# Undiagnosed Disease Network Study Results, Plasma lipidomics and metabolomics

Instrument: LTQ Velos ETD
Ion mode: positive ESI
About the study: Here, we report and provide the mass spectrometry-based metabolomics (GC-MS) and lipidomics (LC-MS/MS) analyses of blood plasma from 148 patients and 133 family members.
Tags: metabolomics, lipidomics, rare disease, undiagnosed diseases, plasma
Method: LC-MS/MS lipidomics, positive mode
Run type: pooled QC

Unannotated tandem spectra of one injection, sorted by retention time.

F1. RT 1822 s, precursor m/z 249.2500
msms = {118.116: 291, 132.069: 999, 231.188: 114}

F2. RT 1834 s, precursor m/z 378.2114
msms = {99.045: 417, 259.852: 315, 308.201: 320, 317.145: 953, 318.208: 492, 319.165: 416, 320.193: 375, 359.250: 368, 360.169: 399, 360.254: 999}

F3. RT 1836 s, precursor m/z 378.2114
msms = {99.057: 204, 113.019: 177, 115.041: 195, 248.190: 242, 318.237: 456, 319.236: 286, 320.308: 225, 359.293: 160, 360.268: 999, 361.338: 490}

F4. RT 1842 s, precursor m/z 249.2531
msms = {118.124: 310, 132.150: 999, 231.133: 112, 249.255: 38}

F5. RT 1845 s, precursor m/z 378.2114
msms = {97.059: 115, 99.065: 143, 113.091: 164, 115.008: 186, 248.208: 129, 318.156: 413, 319.155: 342, 320.165: 175, 360.231: 999, 361.211: 535}

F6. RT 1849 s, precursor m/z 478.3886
msms = {418.251: 186, 419.261: 204, 420.208: 105, 421.228: 128, 442.287: 92, 443.280: 98, 459.475: 91, 460.399: 452, 461.279: 525, 478.382: 999}

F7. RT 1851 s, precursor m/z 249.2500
msms = {118.090: 280, 132.156: 999, 189.079: 31, 231.147: 113}

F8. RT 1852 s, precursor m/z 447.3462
msms = {85.066: 317, 99.097: 210, 141.096: 827, 142.153: 476, 289.079: 648, 290.135: 999, 307.208: 156, 308.153: 292, 430.361: 206, 431.239: 213}

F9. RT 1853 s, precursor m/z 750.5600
msms = {110.977: 500, 115.012: 536, 283.260: 889, 689.530: 870, 699.156: 526, 714.887: 481, 731.547: 612, 732.761: 999}

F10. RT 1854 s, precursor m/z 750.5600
msms = {665.298: 365, 676.324: 164, 687.211: 154, 689.867: 435, 690.548: 541, 692.382: 254, 706.470: 151, 731.835: 281, 732.724: 999, 733.649: 237}

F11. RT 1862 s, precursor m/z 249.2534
msms = {118.122: 290, 132.127: 999, 231.124: 107}

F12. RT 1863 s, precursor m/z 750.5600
msms = {91.054: 553, 143.002: 513, 283.261: 860, 411.021: 593, 617.412: 644, 626.572: 636, 677.340: 506, 689.530: 552, 732.772: 685, 750.567: 999}
